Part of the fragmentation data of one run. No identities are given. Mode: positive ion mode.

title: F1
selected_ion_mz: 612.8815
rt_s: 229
mz: [87.0418, 89.0592, 117.0925, 124.0818, 133.0851, 134.0886, 135.0980, 155.0934, 166.0927, 175.0963, 177.1110, 188.1027, 199.1233, 221.1376, 222.1453, 230.1513, 243.1564, 287.1808, 309.1898, 327.2057, 371.2351, 459.2729, 485.2894, 604.3666, 604.8595, 610.2922, 610.3950, 611.3126]
I: [97, 1000, 52, 54, 767, 187, 55, 73, 100, 103, 496, 120, 53, 240, 55, 57, 198, 57, 69, 90, 51, 67, 71, 82, 67, 55, 70, 198]

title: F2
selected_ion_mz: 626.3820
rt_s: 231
mz: [89.0588, 102.0665, 133.0848, 155.0972, 177.1125, 193.0496, 199.1259, 221.1388, 227.9286, 243.1498, 245.9367, 246.9197, 250.9121, 265.1654, 269.9364, 289.9457, 309.6910, 332.9376, 414.9809, 477.9944, 541.0101, 559.0177, 619.8708, 622.0290, 623.0327, 623.3418, 623.8670, 624.0370]
I: [306, 52, 243, 31, 201, 43, 74, 91, 39, 57, 51, 36, 37, 68, 48, 29, 29, 34, 41, 35, 43, 31, 31, 61, 1000, 29, 44, 230]

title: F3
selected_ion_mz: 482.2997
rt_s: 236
mz: [80.0536, 87.0422, 89.0589, 102.0676, 111.0723, 124.0802, 131.0678, 133.0847, 134.0869, 144.0768, 146.0926, 155.0993, 166.0896, 168.1047, 175.0936, 177.1109, 178.1158, 188.1038, 190.1183, 195.0855, 199.1266, 210.1169, 221.1396, 222.1412, 232.1296, 243.1477, 254.1404, 265.1618]
I: [149, 49, 786, 229, 43, 161, 45, 1000, 57, 157, 159, 196, 245, 65, 45, 443, 65, 116, 51, 36, 225, 79, 301, 38, 49, 131, 68, 82]

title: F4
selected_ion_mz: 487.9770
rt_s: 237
mz: [80.0540, 87.0454, 89.0585, 102.0672, 103.0392, 113.0562, 117.0889, 124.0809, 133.0847, 135.1000, 155.0992, 166.0916, 177.1109, 186.1183, 188.1018, 199.1208, 210.1174, 221.1352, 232.1281, 251.0825, 255.1434, 265.1642, 276.1571, 307.1767, 309.1919, 325.1132, 351.1887, 466.8547]
I: [271, 56, 1000, 262, 70, 59, 87, 318, 945, 63, 210, 119, 472, 60, 69, 247, 114, 225, 58, 59, 51, 159, 49, 68, 77, 55, 49, 49]

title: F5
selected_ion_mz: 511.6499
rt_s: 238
mz: [80.0556, 87.0431, 89.0587, 102.0671, 117.0890, 124.0796, 131.0687, 133.0856, 134.0904, 144.0783, 146.0938, 155.0991, 166.0903, 168.1070, 175.0978, 177.1111, 188.1030, 190.1199, 199.1265, 210.1146, 221.1365, 232.1303, 243.1498, 254.1452, 265.1619, 276.1599, 287.1722, 309.1914]
I: [57, 56, 838, 51, 85, 300, 75, 1000, 43, 105, 122, 218, 290, 70, 85, 594, 199, 59, 214, 46, 314, 52, 158, 97, 134, 71, 92, 47]

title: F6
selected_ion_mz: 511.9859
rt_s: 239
mz: [80.0561, 87.0428, 89.0596, 102.0671, 124.0842, 133.0851, 134.0898, 155.0980, 161.1160, 164.1075, 166.0899, 168.1069, 177.1101, 188.1006, 199.1239, 205.0143, 210.1198, 219.1226, 221.1367, 232.1273, 243.1522, 254.1431, 265.1640, 276.1556, 309.1908, 331.1734, 468.2366, 509.2413]
I: [164, 140, 575, 199, 154, 1000, 101, 262, 52, 70, 152, 78, 480, 81, 252, 65, 91, 58, 162, 98, 116, 97, 152, 99, 52, 57, 54, 70]

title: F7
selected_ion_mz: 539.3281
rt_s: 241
mz: [80.0525, 87.0427, 89.0593, 102.0675, 124.0799, 133.0850, 144.0791, 146.0900, 155.0988, 166.0885, 177.1105, 178.1168, 184.0954, 188.1057, 199.1238, 200.1307, 210.1156, 219.1269, 221.1399, 232.1316, 243.1556, 254.1435, 265.1656, 295.1723, 371.2222, 533.9734, 534.3355, 535.6474]
I: [106, 132, 661, 238, 87, 1000, 78, 66, 126, 70, 604, 71, 64, 79, 160, 60, 172, 82, 410, 111, 140, 80, 124, 69, 64, 66, 70, 68]

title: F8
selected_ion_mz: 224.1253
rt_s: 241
mz: [98.0928, 120.0473, 140.1014, 154.1593, 157.0260, 167.9785, 178.0378, 178.0820, 181.1586, 183.9636, 187.0988, 198.1613, 200.9668, 203.0464, 221.0495, 224.1270]
I: [56, 62, 59, 105, 52, 72, 98, 91, 69, 82, 98, 88, 88, 56, 108, 1000]

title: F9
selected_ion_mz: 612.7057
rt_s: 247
mz: [87.0438, 89.0586, 117.0895, 124.0837, 133.0850, 144.0751, 146.0935, 155.0991, 166.0888, 177.1120, 178.1185, 180.1021, 188.1015, 190.1169, 199.1274, 210.1152, 221.1379, 243.1495, 254.1398, 265.1627, 276.1517, 317.6861, 320.1864, 339.7125, 536.0298, 607.3727, 607.7163, 612.7026]
I: [233, 1000, 94, 86, 850, 128, 199, 237, 200, 632, 140, 123, 88, 86, 82, 107, 275, 78, 83, 178, 78, 100, 75, 87, 75, 124, 82, 90]

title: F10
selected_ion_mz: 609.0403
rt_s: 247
mz: [80.0530, 87.0430, 89.0594, 102.0651, 103.0400, 117.0936, 124.0785, 131.0708, 133.0844, 134.0874, 135.0979, 144.0771, 146.0900, 155.0994, 159.0989, 160.1131, 166.0899, 175.0979, 177.1104, 178.1133, 199.1253, 221.1384, 243.1580, 283.1675, 309.1903, 309.7125, 605.3795, 605.7134]
I: [244, 233, 980, 170, 117, 122, 321, 74, 1000, 102, 91, 71, 123, 274, 67, 66, 251, 148, 806, 82, 278, 335, 181, 61, 89, 64, 81, 70]

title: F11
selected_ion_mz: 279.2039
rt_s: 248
mz: [81.0680, 85.1031, 95.0787, 103.0556, 120.0754, 125.9979, 126.0209, 136.0372, 138.1106, 152.9656, 155.1112, 155.9767, 165.0245, 166.0898, 167.1426, 183.0915, 187.0474, 187.1134, 193.0412, 195.1842, 216.1160, 234.1071, 234.1544, 236.1085, 238.1304, 256.0385, 274.0601, 279.2050]
I: [25, 36, 34, 22, 26, 18, 488, 21, 25, 29, 44, 22, 32, 29, 24, 29, 39, 23, 23, 21, 41, 35, 23, 23, 21, 22, 40, 1000]

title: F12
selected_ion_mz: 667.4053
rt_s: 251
mz: [87.0448, 89.0573, 124.0760, 133.0866, 146.0941, 155.1042, 177.1135, 179.0954, 199.1223, 202.1118, 219.1231, 221.1400, 224.0198, 233.0718, 243.1536, 253.2325, 260.1086, 276.1512, 309.1896, 345.8627, 397.2332, 513.9736, 558.0228, 636.1727, 664.2189, 664.9234, 665.2492, 665.7928]
I: [316, 622, 189, 1000, 88, 88, 554, 91, 142, 96, 145, 402, 91, 104, 181, 88, 104, 101, 93, 101, 111, 96, 91, 124, 96, 101, 117, 88]

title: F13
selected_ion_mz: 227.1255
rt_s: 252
mz: [84.0775, 86.0960, 99.0528, 103.1200, 105.0657, 108.0781, 126.0501, 131.9734, 138.1018, 159.1026, 167.1301, 183.1082, 203.8811, 205.0158, 210.1335, 216.0218, 222.0527, 227.1265]
I: [70, 55, 60, 55, 55, 50, 58, 89, 74, 74, 89, 55, 70, 113, 46, 96, 48, 1000]

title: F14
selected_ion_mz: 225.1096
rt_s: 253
mz: [81.0674, 112.1084, 117.9789, 119.0498, 149.1077, 149.1289, 150.1188, 151.0974, 161.0274, 165.0514, 167.0884, 171.0837, 181.0789, 183.0681, 183.1030, 185.1043, 198.1015, 202.0223, 203.0242, 205.0988, 207.1796, 221.0297, 225.1100]
I: [64, 67, 64, 129, 59, 52, 49, 72, 45, 47, 45, 79, 42, 45, 79, 52, 54, 104, 40, 149, 49, 77, 1000]

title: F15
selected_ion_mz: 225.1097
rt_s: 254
mz: [94.0616, 129.0580, 142.1243, 155.9713, 160.9884, 165.0556, 165.0913, 170.0441, 172.9558, 175.0045, 177.0423, 178.0366, 179.0591, 185.0145, 185.1509, 186.0354, 189.1678, 196.0724, 197.1259, 207.0125, 221.0317, 225.1107]
I: [51, 58, 47, 58, 58, 42, 38, 65, 87, 89, 51, 73, 45, 67, 47, 49, 49, 53, 51, 71, 42, 1000]

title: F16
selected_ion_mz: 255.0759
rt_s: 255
mz: [107.0860, 127.1210, 129.0511, 130.0956, 133.0919, 137.1012, 140.0506, 154.0633, 163.0815, 168.0427, 178.1391, 181.0764, 182.0791, 209.0249, 209.0711, 210.0725, 219.2113, 221.1086, 223.1594, 227.0478, 227.0818, 228.0871, 235.2109, 237.0332, 237.0673, 238.0652, 247.0464, 255.0777]
I: [17, 14, 13, 20, 14, 15, 30, 59, 16, 17, 16, 447, 61, 21, 286, 95, 18, 17, 24, 16, 624, 52, 14, 15, 157, 53, 15, 1000]

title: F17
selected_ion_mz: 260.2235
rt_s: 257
mz: [88.0840, 99.0800, 119.0866, 123.0113, 123.1202, 130.0833, 143.0901, 163.0774, 173.0498, 190.1366, 210.0186, 211.1260, 213.9786, 214.1203, 214.2145, 216.1991, 218.1699, 236.0940, 240.0607, 241.0443, 242.2046, 250.1673, 257.0213, 260.2231]
I: [92, 125, 103, 60, 106, 57, 60, 70, 81, 43, 81, 49, 70, 187, 255, 98, 100, 68, 79, 122, 54, 68, 65, 1000]

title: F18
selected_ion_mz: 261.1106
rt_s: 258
mz: [97.9895, 98.0582, 98.0958, 104.0730, 106.0763, 135.0034, 138.0888, 145.0285, 160.0431, 160.0990, 163.1412, 165.1363, 167.9918, 183.0647, 187.0806, 190.9473, 191.0582, 192.1096, 200.2027, 203.1571, 211.1545, 220.1507, 234.8105, 237.0574, 242.0372, 244.1406, 245.1790, 261.1108]
I: [28, 46, 31, 38, 50, 26, 40, 25, 36, 44, 29, 32, 35, 40, 26, 38, 56, 32, 44, 31, 44, 31, 44, 35, 28, 53, 51, 1000]

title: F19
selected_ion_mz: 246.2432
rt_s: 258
mz: [80.0505, 84.9589, 88.0770, 97.0764, 98.9754, 123.8439, 124.0861, 130.0638, 154.0747, 163.0847, 167.0865, 176.0875, 177.0018, 199.1821, 216.0983, 228.1956, 229.1383, 246.2443]
I: [59, 61, 65, 54, 41, 41, 113, 41, 50, 72, 65, 54, 41, 46, 41, 146, 74, 1000]

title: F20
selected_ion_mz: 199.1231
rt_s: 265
mz: [86.0941, 106.9919, 115.0565, 121.0269, 121.0738, 128.0575, 157.9652, 158.9643, 159.0128, 163.1505, 168.1339, 170.0927, 172.1114, 177.1072, 183.0905, 199.1239]
I: [38, 35, 40, 48, 60, 38, 53, 108, 38, 58, 118, 55, 43, 61, 35, 1000]

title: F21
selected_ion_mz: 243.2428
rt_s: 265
mz: [83.0586, 88.1152, 100.0794, 130.0811, 131.9702, 137.1286, 145.0801, 149.0146, 155.1426, 156.0734, 158.9099, 160.9872, 168.1083, 172.1687, 173.1742, 182.9118, 191.1051, 202.0933, 203.0733, 203.1049, 203.1293, 214.1675, 215.1513, 226.1477, 226.2172, 227.2207, 237.1476, 243.2439]
I: [43, 67, 62, 38, 84, 45, 72, 62, 279, 112, 74, 45, 95, 55, 45, 55, 53, 95, 62, 48, 38, 50, 69, 72, 847, 45, 79, 1000]

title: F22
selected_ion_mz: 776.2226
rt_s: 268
mz: [80.0561, 87.0456, 89.0585, 102.0701, 117.0872, 124.0803, 133.0851, 146.0942, 157.0840, 159.0979, 161.1177, 164.1059, 168.1139, 177.1112, 191.1278, 199.1270, 212.1386, 221.1410, 225.1463, 230.1505, 233.0697, 243.1470, 265.1618, 286.1783, 320.8802, 349.9131, 519.3331, 763.6385]
I: [130, 166, 819, 331, 268, 205, 1000, 416, 145, 217, 157, 120, 211, 440, 117, 295, 205, 244, 123, 160, 135, 178, 319, 133, 151, 126, 130, 130]

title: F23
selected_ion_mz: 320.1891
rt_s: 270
mz: [75.0269, 102.0567, 120.0471, 148.0441, 149.0273, 166.0530, 167.0548, 168.0501, 180.1731, 210.1839, 256.1914, 257.1907, 302.1765, 320.1916]
I: [56, 23, 29, 23, 92, 962, 93, 32, 40, 141, 1000, 120, 63, 309]

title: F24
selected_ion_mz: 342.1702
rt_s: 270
mz: [110.0604, 112.1092, 124.0291, 152.0340, 177.1143, 181.0783, 188.0356, 188.1171, 195.0397, 196.0846, 222.0444, 222.9502, 245.1734, 251.1525, 261.1954, 269.1673, 278.1704, 291.1862, 294.2977, 294.8607, 298.1672, 300.1690, 306.1107, 320.6867, 323.2075, 337.8035, 339.7114, 342.1748]
I: [52, 95, 66, 124, 70, 58, 70, 68, 54, 64, 91, 81, 56, 68, 52, 68, 224, 66, 56, 64, 54, 62, 89, 54, 58, 54, 54, 1000]

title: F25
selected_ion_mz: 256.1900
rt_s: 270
mz: [86.0946, 87.0986, 97.0734, 103.1214, 107.0834, 109.0966, 114.0933, 123.0719, 135.1184, 136.9722, 144.1080, 150.1345, 155.1475, 180.1805, 189.1456, 191.0888, 195.1488, 199.1254, 204.1196, 212.2076, 213.0641, 239.1512, 240.2315, 252.1708, 256.1875]
I: [1000, 83, 129, 304, 83, 189, 143, 171, 180, 143, 83, 152, 203, 124, 115, 115, 101, 101, 101, 129, 106, 267, 207, 115, 834]

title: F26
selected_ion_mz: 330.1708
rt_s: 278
mz: [95.0227, 99.0756, 101.0259, 112.0799, 122.0611, 139.0799, 148.0045, 149.0571, 149.9986, 183.1731, 195.1030, 212.1254, 212.1455, 217.1000, 240.1017, 249.1441, 271.0941, 288.7168, 293.2106, 295.2285, 296.2353, 303.1797, 311.2227, 312.1550, 313.1902, 320.2487, 328.1152, 330.1668]
I: [62, 93, 84, 76, 45, 62, 1000, 67, 50, 86, 67, 93, 105, 86, 60, 76, 60, 72, 69, 76, 93, 74, 105, 103, 62, 57, 50, 501]

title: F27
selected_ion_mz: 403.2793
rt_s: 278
mz: [80.0243, 86.0925, 107.0696, 110.0689, 130.0672, 155.0580, 161.1321, 168.0553, 183.0468, 205.0693, 216.0272, 226.2177, 227.2179, 227.9204, 228.0656, 246.1601, 247.1545, 253.1086, 270.2434, 333.1823, 355.1959, 362.1148, 363.2049, 380.1232, 384.0323, 398.1354, 401.2453, 401.3530]
I: [31, 29, 39, 31, 29, 29, 33, 31, 33, 39, 28, 1000, 200, 43, 28, 32, 28, 34, 120, 33, 58, 76, 33, 130, 33, 74, 44, 80]

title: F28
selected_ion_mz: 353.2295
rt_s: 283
mz: [135.0768, 140.0901, 149.0926, 155.1038, 159.1009, 163.0026, 170.0458, 178.0136, 191.0727, 191.1232, 191.1731, 201.1872, 222.0462, 227.1191, 229.0118, 235.1855, 249.0386, 266.1781, 279.1143, 280.1660, 287.1616, 313.1588, 329.1801, 335.2176, 336.1485, 337.2765, 351.1306, 353.2265]
I: [54, 61, 80, 48, 76, 70, 72, 78, 67, 48, 48, 59, 41, 63, 54, 43, 54, 41, 63, 76, 63, 43, 46, 59, 43, 48, 61, 1000]

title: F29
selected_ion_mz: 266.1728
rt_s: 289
mz: [86.0964, 127.1136, 128.1042, 149.0964, 151.0715, 171.9785, 175.1111, 177.9578, 179.1463, 183.0750, 202.0846, 207.1350, 219.0910, 221.2026, 224.0971, 237.1017, 249.1986, 249.2278, 258.2073, 264.2695, 266.1752]
I: [43, 43, 65, 31, 39, 55, 41, 43, 51, 55, 39, 49, 63, 49, 130, 220, 39, 79, 59, 33, 1000]

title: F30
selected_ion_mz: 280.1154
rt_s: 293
mz: [98.0938, 125.1057, 126.1254, 128.0252, 128.1002, 142.1375, 152.9082, 153.0210, 154.0268, 155.0143, 167.1264, 170.0486, 171.0557, 172.0425, 178.0165, 179.0165, 184.1579, 195.0434, 204.1071, 205.1063, 224.0577, 225.0680, 226.0525, 238.0464, 249.0555, 251.0523, 277.1330, 280.1151]
I: [53, 149, 34, 60, 39, 33, 42, 395, 38, 41, 83, 287, 47, 232, 98, 44, 196, 79, 345, 112, 446, 38, 83, 34, 48, 37, 36, 1000]

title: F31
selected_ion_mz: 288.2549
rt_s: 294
mz: [100.0607, 102.0482, 128.0232, 142.1374, 151.1508, 153.0200, 154.0237, 155.0143, 167.1265, 170.0477, 172.0481, 172.1095, 177.1016, 178.0148, 184.1551, 195.0408, 209.1086, 209.1514, 213.1081, 219.0886, 223.9643, 224.0539, 227.1988, 237.0764, 242.0677, 242.1550, 242.2471, 288.2554]
I: [83, 91, 143, 253, 109, 477, 172, 125, 104, 484, 211, 135, 315, 107, 422, 83, 94, 122, 195, 130, 83, 141, 107, 102, 185, 266, 135, 1000]

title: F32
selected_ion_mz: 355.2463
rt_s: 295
mz: [86.0947, 96.0645, 112.1095, 116.0684, 117.0689, 121.0733, 134.0928, 170.0566, 180.0311, 183.0981, 187.1116, 234.0729, 255.1428, 257.2026, 259.1067, 270.8945, 296.0968, 298.2341, 307.1950, 317.1154, 321.1367, 332.7522, 336.2195, 340.2487, 353.1376, 353.2757, 353.6604, 355.2446]
I: [58, 36, 45, 41, 41, 43, 46, 58, 48, 38, 108, 46, 38, 43, 38, 51, 45, 46, 39, 53, 45, 46, 51, 36, 38, 36, 65, 1000]

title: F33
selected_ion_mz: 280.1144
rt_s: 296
mz: [90.9696, 99.0109, 108.0853, 125.1066, 130.0221, 142.1306, 153.0222, 154.0319, 155.0192, 167.1329, 170.0462, 171.0501, 172.0455, 178.0190, 179.0327, 184.1548, 196.0551, 204.1054, 205.1082, 208.8072, 224.0585, 225.0654, 226.0573, 238.1722, 245.0955, 263.2507, 272.1061, 280.1155]
I: [35, 28, 29, 216, 33, 31, 356, 35, 120, 50, 526, 61, 105, 32, 29, 126, 31, 274, 151, 42, 509, 39, 166, 39, 34, 33, 37, 1000]

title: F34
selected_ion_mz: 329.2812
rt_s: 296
mz: [84.0786, 85.0846, 85.0991, 121.0329, 129.1014, 130.0846, 131.0882, 142.1310, 147.1139, 155.0704, 160.0692, 183.1811, 184.8598, 191.9897, 194.1494, 249.0874, 273.1606, 293.1902, 305.1260, 308.1514, 311.2638, 313.1416, 313.2687, 314.1155, 316.6759, 327.1450, 327.2141, 329.2808]
I: [317, 78, 48, 42, 123, 322, 49, 35, 132, 36, 37, 41, 36, 37, 38, 46, 35, 45, 46, 32, 48, 51, 61, 41, 35, 45, 50, 1000]

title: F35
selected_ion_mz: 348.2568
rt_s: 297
mz: [95.0592, 127.0387, 157.0872, 161.1061, 174.1035, 176.1081, 179.1196, 197.1530, 204.1428, 208.0925, 209.1537, 219.1896, 232.1676, 235.1712, 247.9304, 250.1656, 269.0768, 278.2192, 289.1342, 296.0172, 303.2549, 314.1210, 316.6760, 330.2410, 332.2514, 343.2007, 345.7589, 348.2567]
I: [46, 69, 44, 34, 37, 63, 38, 35, 320, 47, 33, 43, 46, 38, 33, 42, 57, 39, 33, 33, 39, 68, 40, 175, 39, 46, 33, 1000]

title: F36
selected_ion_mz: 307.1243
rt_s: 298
mz: [83.0829, 98.0942, 126.1267, 133.1044, 142.1355, 153.0208, 156.0225, 160.0900, 170.0469, 178.0191, 180.0101, 181.0313, 193.0754, 207.0994, 221.1458, 224.0600, 228.1672, 232.1137, 238.1703, 240.1569, 264.1989, 273.2031, 286.7326, 287.1015, 305.1554, 305.2201, 305.2993, 307.1201]
I: [84, 106, 91, 137, 84, 169, 97, 75, 462, 209, 75, 75, 81, 84, 178, 638, 81, 169, 178, 97, 116, 84, 97, 109, 284, 144, 131, 1000]

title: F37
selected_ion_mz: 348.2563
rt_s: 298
mz: [85.0248, 91.0426, 116.0753, 127.1143, 135.0732, 148.0756, 153.0242, 159.0794, 164.0806, 176.1133, 193.1438, 204.0455, 204.1399, 212.1068, 217.1794, 232.1147, 235.1699, 240.2375, 241.0838, 243.8000, 259.1180, 280.0986, 330.2430, 330.2626, 331.2491, 339.2155, 346.6538, 348.2527]
I: [38, 51, 31, 42, 34, 35, 35, 44, 40, 32, 43, 31, 168, 47, 42, 44, 32, 47, 32, 42, 69, 35, 53, 49, 123, 38, 51, 1000]

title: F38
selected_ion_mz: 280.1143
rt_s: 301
mz: [98.0945, 125.1061, 128.0274, 130.0231, 142.1335, 153.0214, 155.0193, 167.1306, 169.0895, 170.0476, 170.0867, 171.0510, 172.0484, 178.0158, 184.1549, 195.0451, 204.1085, 205.0791, 205.1102, 209.1504, 221.1444, 224.0602, 225.0595, 226.0560, 238.1667, 246.1395, 263.2501, 280.1138]
I: [29, 169, 47, 43, 107, 429, 94, 61, 32, 411, 25, 32, 78, 45, 221, 57, 346, 25, 94, 26, 25, 453, 136, 131, 25, 25, 27, 1000]

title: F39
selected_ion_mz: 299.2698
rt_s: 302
mz: [77.0075, 86.0957, 93.0658, 95.0822, 128.1056, 145.1318, 146.1336, 148.0769, 155.1408, 172.0981, 191.0520, 192.1782, 199.0458, 209.1486, 224.1256, 240.2316, 240.2494, 246.0919, 249.1975, 255.1197, 257.2557, 262.2187, 277.1281, 279.2436, 281.2686, 283.1798, 286.1351, 299.2703]
I: [50, 202, 52, 43, 344, 1000, 59, 59, 142, 54, 59, 46, 52, 55, 83, 54, 54, 55, 54, 105, 68, 59, 48, 83, 48, 98, 59, 826]

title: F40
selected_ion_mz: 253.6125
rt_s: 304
mz: [100.1098, 101.0948, 118.0515, 125.1075, 126.1095, 128.0258, 130.0210, 142.1343, 153.0204, 154.0237, 155.0191, 159.1606, 167.1305, 170.0484, 171.0508, 172.0450, 173.0468, 177.1018, 178.0162, 178.1006, 184.1555, 185.1618, 195.0443, 197.0391, 201.1831, 209.1479]
I: [27, 307, 41, 249, 27, 145, 27, 119, 503, 50, 179, 34, 91, 1000, 116, 188, 30, 656, 35, 218, 284, 55, 68, 32, 21, 24]

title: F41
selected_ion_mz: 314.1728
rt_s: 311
mz: [121.1037, 139.1096, 145.1214, 153.0229, 160.0515, 170.0479, 175.9618, 177.0056, 189.1231, 195.1771, 196.0313, 222.0432, 224.0560, 226.0547, 232.1459, 238.1012, 238.1704, 253.1068, 259.1816, 263.2310, 266.1110, 271.1938, 279.1062, 279.2259, 280.2653, 298.2732, 312.1509, 314.1694]
I: [111, 99, 96, 252, 111, 336, 99, 96, 96, 99, 96, 381, 156, 102, 114, 99, 132, 96, 192, 90, 99, 90, 441, 105, 237, 213, 96, 1000]

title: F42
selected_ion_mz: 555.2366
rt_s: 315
mz: [117.9894, 126.0805, 133.0871, 142.0881, 161.1009, 173.1322, 177.1136, 191.1537, 209.1499, 219.1136, 231.1787, 240.9886, 243.2033, 244.1459, 253.1548, 287.0255, 315.2754, 373.2032, 375.1733, 375.2111, 405.1560, 419.2267, 428.1812, 433.2174, 493.2357, 495.2296, 553.2646, 555.2426]
I: [64, 57, 162, 54, 61, 231, 54, 76, 52, 68, 79, 62, 54, 64, 74, 61, 57, 78, 86, 69, 79, 57, 56, 147, 144, 90, 1000, 542]

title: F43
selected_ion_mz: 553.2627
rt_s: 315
mz: [131.0823, 147.1201, 166.1181, 173.1310, 174.1334, 175.1410, 178.0992, 180.1323, 187.1152, 231.1740, 233.1546, 239.1835, 251.1644, 254.1071, 313.1814, 334.7508, 358.2834, 373.2047, 375.2186, 401.7086, 409.1607, 493.2397, 495.2306, 516.3214, 534.2903, 550.3062, 550.3485, 553.2641]
I: [66, 226, 66, 576, 147, 108, 86, 90, 68, 176, 202, 70, 73, 132, 136, 79, 73, 235, 79, 68, 73, 283, 169, 77, 70, 77, 86, 1000]

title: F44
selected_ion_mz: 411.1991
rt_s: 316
mz: [123.1178, 149.1342, 155.0676, 159.1571, 168.1332, 178.0146, 179.0178, 179.1329, 203.0887, 205.1348, 207.1731, 209.1539, 217.1905, 226.9799, 233.0711, 258.9953, 263.1566, 297.1217, 327.2325, 342.2031, 351.1775, 356.2657, 360.8516, 377.1468, 383.1683, 390.7196, 394.1339, 411.2033]
I: [72, 125, 64, 119, 81, 72, 69, 72, 81, 78, 67, 67, 67, 67, 78, 75, 69, 67, 89, 81, 300, 75, 69, 67, 72, 89, 81, 1000]

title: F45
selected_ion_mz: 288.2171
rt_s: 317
mz: [77.9928, 86.0952, 87.0990, 88.0374, 101.0948, 106.0500, 125.1084, 128.0252, 142.1324, 153.0217, 155.0369, 170.0472, 172.0459, 177.1000, 179.0383, 183.1719, 184.1536, 195.0432, 213.1103, 214.1208, 224.0610, 225.0627, 245.0964, 249.0548, 269.2661, 286.1210, 286.2934, 288.2210]
I: [59, 378, 150, 117, 187, 650, 119, 77, 59, 172, 50, 444, 46, 204, 77, 90, 165, 42, 293, 44, 65, 43, 41, 53, 140, 41, 1000, 61]

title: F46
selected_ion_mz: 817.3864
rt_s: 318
mz: [119.0837, 155.0725, 167.1267, 170.0475, 177.1063, 184.1560, 185.1599, 195.0425, 201.1843, 226.1764, 311.1760, 319.1410, 336.1702, 337.1761, 338.1648, 353.1980, 355.1892, 378.2014, 402.3241, 438.2032, 473.1498, 488.1797, 505.2095, 506.2058, 506.3155, 507.2037, 508.2031, 817.3833]
I: [124, 159, 169, 278, 113, 911, 148, 122, 435, 109, 163, 214, 1000, 171, 268, 485, 175, 126, 109, 128, 101, 206, 978, 437, 124, 895, 148, 431]

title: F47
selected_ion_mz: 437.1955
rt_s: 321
mz: [100.0804, 101.0571, 125.0295, 126.0239, 131.1165, 155.0707, 171.1049, 179.0498, 186.9067, 188.1443, 210.0298, 220.1773, 235.0752, 237.2481, 244.1200, 285.2496, 285.6911, 295.0143, 306.0573, 369.1623, 396.1492, 398.1296, 406.1639, 417.2124, 418.3086, 419.2520, 423.1882, 437.1950]
I: [39, 29, 27, 35, 24, 33, 44, 26, 30, 28, 22, 27, 22, 27, 29, 23, 25, 24, 41, 40, 25, 25, 33, 24, 30, 25, 44, 1000]

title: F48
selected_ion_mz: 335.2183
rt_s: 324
mz: [82.0731, 84.9422, 99.0801, 119.0838, 125.0169, 139.0805, 140.1084, 151.1107, 161.1007, 167.1332, 169.1377, 174.1298, 177.0879, 178.0163, 182.0945, 183.1126, 207.1100, 215.1571, 219.1358, 257.2137, 261.1266, 264.0826, 283.0986, 302.8392, 322.3777, 331.1290, 333.1197, 335.2202]
I: [83, 65, 76, 62, 62, 58, 58, 60, 67, 65, 58, 58, 60, 150, 97, 102, 83, 60, 65, 67, 74, 69, 60, 67, 67, 60, 125, 1000]

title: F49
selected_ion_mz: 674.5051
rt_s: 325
mz: [117.0907, 127.0936, 131.0792, 146.0935, 163.1206, 175.1310, 202.1616, 233.1758, 244.0504, 264.1447, 267.0851, 287.1661, 291.2188, 330.2090, 338.1977, 343.1225, 354.2006, 357.1506, 359.1486, 390.1779, 407.2919, 431.2312, 548.3373, 553.8124, 657.4896, 658.4838, 672.7747, 674.5079]
I: [196, 59, 100, 76, 76, 359, 78, 200, 72, 57, 57, 91, 174, 362, 61, 59, 63, 91, 185, 59, 74, 78, 100, 72, 211, 126, 70, 1000]

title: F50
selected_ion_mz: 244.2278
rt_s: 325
mz: [86.1066, 100.0804, 105.0284, 121.0993, 123.1176, 165.0706, 184.2105, 187.9284, 188.1120, 202.1595, 202.2191, 203.2189, 209.1479, 226.2178, 227.1300, 242.2799, 244.2281]
I: [71, 68, 52, 63, 98, 101, 60, 107, 66, 66, 1000, 194, 52, 188, 66, 79, 647]

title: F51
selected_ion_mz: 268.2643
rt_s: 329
mz: [93.0659, 95.0853, 98.9851, 109.1042, 113.1351, 137.1330, 140.0030, 145.1007, 153.0606, 166.1007, 212.2458, 213.1103, 222.1472, 232.0728, 249.2324, 254.0800, 258.1931, 266.2549, 268.2647]
I: [54, 85, 175, 73, 79, 66, 82, 63, 91, 66, 60, 112, 79, 57, 73, 63, 85, 48, 1000]

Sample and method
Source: Homo sapiens
Instrument: maXis
Study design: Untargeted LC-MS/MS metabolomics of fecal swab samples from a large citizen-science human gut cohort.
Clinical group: unhealthy (not otherwise specified)
Extract: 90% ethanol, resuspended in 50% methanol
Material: feces
Project: AmericanGut3K dataset
